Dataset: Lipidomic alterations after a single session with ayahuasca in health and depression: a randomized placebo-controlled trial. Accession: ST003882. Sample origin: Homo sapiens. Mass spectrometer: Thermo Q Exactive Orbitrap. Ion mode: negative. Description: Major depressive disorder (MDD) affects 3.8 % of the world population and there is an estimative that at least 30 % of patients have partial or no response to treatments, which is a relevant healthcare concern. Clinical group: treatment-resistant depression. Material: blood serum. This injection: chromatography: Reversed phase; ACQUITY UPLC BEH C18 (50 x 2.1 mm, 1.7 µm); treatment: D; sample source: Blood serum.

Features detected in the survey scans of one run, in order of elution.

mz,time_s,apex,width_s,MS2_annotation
279.233,6,7.6e5,3,
426.879,8,6.9e5,7,
348.902,8,1.3e6,7,
133.014,8,1.1e6,10,C4H5O5-
252.915,8,9.8e5,5,
147.030,8,7.9e5,17,C5H7O5-
192.911,9,1.3e6,12,
117.929,9,7.6e5,11,
194.906,10,2.6e7,12,
116.929,10,6.8e6,12,
195.906,10,4.1e6,12,
136.892,10,2.5e6,11,
196.903,10,1.0e6,12,
135.895,10,8.4e5,11,
134.895,12,7.7e6,12,
272.883,12,5.7e6,16,
273.883,12,1.1e6,15,
274.880,12,6.6e5,18,
350.860,13,1.3e6,20,
288.915,17,5.8e5,14,
154.947,18,1.0e7,41,
141.017,18,5.6e6,7,
444.863,18,1.2e6,19,
443.866,18,6.6e5,15,
348.875,19,1.1e6,21,
448.846,20,8.0e5,21,
141.017,21,7.2e6,3,
412.874,21,1.1e6,20,
235.953,24,3.8e6,21,
346.878,24,2.3e6,23,
520.844,24,5.6e5,19,
424.856,25,6.5e5,21,
141.017,26,1.0e7,5,
315.927,27,9.2e5,22,
391.908,28,3.3e6,14,
313.931,28,8.7e6,16,
314.929,28,1.6e6,25,
469.885,28,9.6e5,13,
295.920,30,6.2e5,18,
373.897,31,7.9e5,17,
434.861,32,6.0e5,30,
355.978,33,9.1e5,17,
468.282,35,2.2e6,10,C21H42NO10-
380.032,35,9.9e5,16,
278.001,38,5.6e5,16,
374.895,39,7.5e5,27,
146.966,41,1.6e7,8,
167.932,41,3.3e6,12,
254.961,41,1.4e6,13,
169.929,41,1.1e6,10,
158.975,41,8.4e5,7,
115.921,41,7.1e5,7,
119.947,43,2.0e6,9,
196.996,44,8.7e6,3,
196.000,44,4.1e6,3,
126.905,44,1.1e6,4,
132.900,44,8.2e5,5,
169.834,44,6.8e5,5,
167.837,44,6.1e5,5,
136.892,45,5.1e6,5,
203.002,45,3.0e6,4,C7H7O5S-
239.002,45,2.3e6,4,
135.895,45,1.7e6,5,
172.991,45,1.4e6,4,
254.882,45,6.3e5,3,
216.909,45,5.6e5,3,
174.937,45,5.5e5,3,
187.007,46,4.2e7,4,C7H7O4S-
134.895,46,1.6e7,5,
167.021,46,1.4e7,4,
139.007,46,4.1e6,3,C3H7O4S-
441.263,46,2.5e6,6,
132.868,46,2.4e6,5,
353.013,46,1.9e6,6,
154.919,46,1.6e6,4,
280.974,46,1.1e6,7,
239.092,46,9.0e5,4,
130.957,46,8.3e5,4,
234.859,46,7.3e5,4,
307.082,46,7.1e5,3,
188.035,46,6.0e5,4,
236.856,46,5.9e5,4,
255.087,46,5.6e5,4,
213.022,46,5.4e5,4,
282.971,46,5.3e5,7,
208.935,46,3.5e7,5,
210.931,46,1.5e7,5,
209.934,46,3.5e6,5,
116.972,46,1.9e6,6,
128.035,46,1.4e6,4,C5H6NO3-
212.928,46,9.5e5,5,
286.912,47,1.5e7,3,
232.925,47,1.0e7,4,
288.909,47,6.3e6,3,
287.911,47,2.2e6,3,
268.901,47,1.3e6,4,
234.921,47,8.8e5,4,
289.908,47,7.7e5,3,
334.897,47,7.6e5,3,
118.970,47,7.1e5,6,
270.898,47,5.9e5,4,
364.889,48,4.2e6,4,
313.931,48,3.3e6,3,
346.879,48,1.5e6,3,
370.868,48,1.5e6,3,
391.908,48,1.3e6,3,
442.866,48,1.2e6,2,
328.959,48,1.1e6,4,
200.945,48,8.1e5,6,
444.863,48,5.5e5,2,
267.124,48,5.4e5,4,
119.947,49,2.6e6,8,
121.944,49,7.7e5,8,
387.026,51,6.2e5,29,
293.176,53,8.8e6,4,
375.179,53,7.5e5,4,
236.105,53,7.1e5,4,
269.131,53,6.0e5,4,
171.027,54,7.7e5,7,
179.056,57,5.6e6,4,
242.052,57,5.2e6,5,
119.035,57,8.2e5,4,
239.077,57,8.1e5,4,
269.088,57,6.7e5,7,C9H17O9-
215.033,57,2.2e7,5,
161.045,57,1.1e6,5,
113.024,57,8.2e5,4,
223.082,57,6.7e5,5,C8H15O7-
143.035,57,6.5e5,4,
124.007,58,7.3e5,4,
297.153,60,5.6e5,7,
435.202,62,2.1e7,5,C23H31O8-
438.177,62,3.3e6,5,
421.187,62,8.3e5,5,
375.181,62,5.8e5,4,
411.158,63,5.1e6,4,
180.067,63,9.6e5,7,
314.928,63,1.3e6,232,
477.213,64,5.0e6,6,
311.169,64,1.4e6,9,
453.168,64,6.9e5,9,
793.380,67,9.4e5,5,
203.083,67,9.3e5,7,
130.087,68,2.8e6,8,
164.072,68,1.3e6,7,C9H10NO2-
116.072,69,6.8e5,9,C5H10NO2-
219.106,72,6.3e5,5,
325.184,73,1.4e6,10,
145.062,73,1.2e6,10,C5H9N2O3-
179.071,74,1.8e6,5,
722.318,75,6.3e5,5,
719.344,76,9.6e5,5,
355.978,79,5.5e5,51,
339.200,82,9.2e5,11,
473.218,83,1.5e6,5,
156.991,84,4.9e6,24,
448.174,93,6.7e6,4,
445.200,93,3.7e6,4,
421.155,93,3.5e6,4,
469.140,93,6.5e5,4,
233.103,94,1.8e6,5,
293.125,94,6.8e5,5,
274.972,96,5.4e5,65,
468.281,106,1.0e6,54,
310.902,108,1.8e6,52,
292.891,108,1.7e6,54,
391.908,109,7.5e5,44,
292.946,109,6.1e5,55,
209.969,111,6.1e5,53,
167.932,111,4.3e6,55,
169.929,111,1.4e6,55,
200.945,113,5.6e5,8,
254.961,114,3.0e6,27,
551.032,114,2.8e6,4,
373.010,114,1.7e6,5,
143.991,114,1.2e6,5,
336.964,114,1.1e6,7,
440.949,114,1.1e6,5,
633.035,114,9.9e5,4,
345.015,114,9.3e5,5,
455.013,114,8.3e5,4,
418.913,114,8.1e5,7,
522.952,114,6.4e5,4,
320.997,114,5.7e5,7,
500.970,114,5.5e5,4,
478.934,114,5.5e5,7,
141.017,115,2.3e8,6,
305.023,115,2.8e7,4,
223.020,115,2.2e7,5,
387.026,115,1.8e7,4,
127.001,115,6.8e6,7,
469.029,115,6.0e6,4,
291.007,115,1.7e6,5,
358.946,115,1.5e6,6,
209.004,115,9.8e5,6,
418.967,115,9.4e5,6,
381.009,115,9.0e5,6,
276.943,115,8.2e5,7,
403.000,115,7.1e5,5,
500.916,115,6.3e5,6,
427.018,115,5.8e5,4,
463.012,115,5.6e5,5,
127.996,115,5.6e5,5,
116.972,116,9.8e5,7,
396.930,116,9.3e5,12,
336.909,117,5.3e5,10,
146.966,118,2.8e7,210,
167.932,119,4.5e6,5,
154.947,124,8.2e6,186,
277.217,124,2.4e6,7,
227.202,129,4.2e6,7,C14H27O2-
327.233,133,1.5e6,6,
221.067,133,8.8e5,3,
156.991,138,5.0e6,9,
374.894,144,7.8e5,91,
253.217,146,4.9e6,7,
292.946,156,7.6e5,144,
303.233,157,4.3e6,6,
233.924,166,1.1e6,167,
232.925,170,7.4e6,170,
292.891,173,2.4e6,143,
279.233,175,2.9e7,7,
375.221,175,1.2e6,6,
361.236,175,1.3e6,7,
370.869,178,1.0e6,133,
234.921,182,7.6e5,157,
209.969,183,6.9e5,207,
310.902,183,2.3e6,158,
167.932,186,4.7e6,131,
301.166,189,7.0e6,6,
361.187,189,7.0e6,6,
355.978,202,5.4e5,204,
300.009,205,5.6e5,250,
374.992,206,3.1e6,37,
235.953,206,1.4e6,204,
219.007,206,8.7e5,225,
237.992,206,5.9e5,28,
201.025,207,2.6e7,33,
359.015,207,2.2e6,22,
236.992,208,4.3e6,28,
283.029,208,2.3e6,29,
238.989,208,6.8e5,28,
270.926,208,6.3e5,83,
254.949,208,2.3e6,28,
220.996,208,1.7e6,258,
187.010,208,1.0e6,31,
456.995,209,9.9e5,47,
313.931,211,3.0e6,193,
305.248,215,6.0e5,7,
210.932,221,8.6e5,359,
286.912,222,2.5e6,204,
364.889,222,7.8e5,152,
208.935,223,2.3e6,360,
391.908,226,1.2e6,125,
361.259,229,1.2e6,7,C19H37O6-
288.909,233,1.1e6,205,
255.233,234,4.0e7,7,
351.221,234,1.6e6,7,
413.222,234,5.6e5,7,
337.236,235,1.5e6,7,
169.929,247,1.6e6,209,
377.236,261,1.8e6,8,
281.249,261,4.1e7,9,
363.252,261,1.7e6,8,
269.249,292,1.4e6,7,
167.932,304,4.9e6,73,
389.309,308,2.4e6,66,
375.185,311,1.2e6,7,
602.346,312,7.0e5,7,
389.291,314,4.9e6,6,
695.312,314,1.9e6,6,
112.986,326,1.6e6,6,
380.033,326,7.2e5,7,
540.321,326,7.0e5,8,
389.291,327,1.5e8,6,
365.246,327,1.8e7,5,
375.275,327,3.5e6,5,
441.263,328,1.4e7,6,
124.991,328,2.3e6,8,
112.986,328,1.5e6,59,
470.280,328,1.2e6,8,
489.248,328,1.1e6,9,
353.014,328,9.6e5,6,
519.279,329,1.2e6,8,
250.981,330,5.4e5,33,
578.346,338,1.3e6,9,
365.267,346,1.1e6,7,
283.264,347,3.1e7,7,
379.252,347,1.2e6,6,
209.969,347,6.3e5,118,
391.908,361,6.2e5,148,
169.929,372,1.6e6,118,
554.346,385,7.1e5,10,
167.932,395,4.5e6,118,
554.346,423,5.0e6,12,
146.966,427,2.5e7,162,
417.322,427,3.0e6,7,C23H45O6-
580.362,438,7.3e5,12,C28H55NO9P-
441.263,449,9.7e6,9,
403.306,449,2.5e6,8,
353.014,449,5.3e5,8,
417.322,450,9.3e7,7,
393.278,450,1.1e7,6,
519.279,450,1.4e6,8,
420.297,451,5.8e5,6,
520.241,483,6.4e5,78,
546.259,484,2.8e6,60,
686.569,486,6.5e5,50,
470.280,489,2.6e6,87,
547.261,489,9.9e5,53,
519.240,490,1.8e6,85,
521.237,490,7.3e5,87,
763.588,490,5.3e5,21,
761.581,492,3.0e6,33,
491.244,492,9.3e5,54,
844.608,492,8.2e5,53,PC 36:2; C44H84NO8P [M+CH3COO]-
843.593,497,5.4e5,39,
437.276,498,5.5e5,39,
468.282,499,4.9e7,86,
519.279,499,4.2e6,77,
489.247,499,2.1e6,79,
762.585,499,1.3e6,36,
471.281,499,7.7e5,56,
845.612,499,5.3e5,13,
279.233,506,7.1e5,62,
443.247,508,5.6e6,7,
112.986,508,2.6e6,43,
661.526,508,1.8e6,15,
690.560,508,1.3e6,35,
479.224,508,1.2e6,7,
503.213,508,1.2e6,6,
842.592,508,1.0e6,38,
543.229,508,9.9e5,45,
506.243,508,6.8e5,7,
465.573,508,5.8e5,13,
337.236,508,5.5e5,32,
465.335,511,1.3e6,58,
683.594,511,1.2e6,53,
141.017,512,4.8e7,15,
543.285,512,3.0e6,68,
840.576,514,5.6e5,29,
141.017,514,4.6e7,3,
365.266,514,7.7e5,50,
459.328,516,7.2e5,26,
141.017,518,5.0e7,69,
451.292,518,1.9e7,70,
389.309,518,1.3e7,60,
465.342,518,2.1e6,70,
465.041,518,5.8e5,15,
469.311,518,7.4e5,44,
445.258,518,6.1e5,44,
445.353,520,2.6e6,5,
684.597,520,7.1e5,14,
407.282,521,5.9e5,42,
444.263,523,3.0e6,78,
112.986,524,2.4e6,37,
689.558,524,2.0e6,39,
494.341,524,1.9e6,107,
520.282,524,1.4e6,75,
483.263,524,1.0e6,61,
396.348,524,8.7e5,5,
465.307,524,3.0e8,70,
468.308,524,5.1e6,69,
603.251,524,8.9e5,41,
441.263,525,3.1e7,77,
405.286,525,8.3e6,69,
479.322,526,1.3e6,83,
544.286,526,1.0e6,65,
509.359,526,5.9e5,12,
885.550,527,3.6e6,6,
465.263,527,7.0e5,65,
517.266,528,9.4e5,6,
861.550,531,7.7e5,6,
507.478,537,5.6e5,32,
547.296,537,5.3e5,19,
465.352,537,8.0e5,65,
539.325,538,8.2e5,46,
509.359,538,5.6e5,7,
466.344,539,5.5e5,4,
467.306,540,1.9e7,70,
465.045,541,5.6e5,7,
453.288,541,1.4e6,65,
452.295,542,5.3e6,71,
564.344,542,1.3e6,5,
547.313,544,8.2e5,18,
406.289,545,2.2e6,70,
509.353,546,5.8e5,32,
616.326,546,4.9e6,95,
593.277,546,2.4e6,81,
592.282,546,2.1e6,95,
853.588,546,9.6e5,8,
693.247,546,5.8e5,12,
585.331,550,6.2e5,63,
509.353,554,6.4e5,9,
493.338,555,6.0e6,105,
591.280,555,4.8e6,57,
864.576,555,2.9e6,23,PC 38:6; C46H80NO8P [M+CH3COO]-
555.303,555,2.6e6,98,
594.279,555,8.8e5,68,
602.310,555,5.4e5,57,
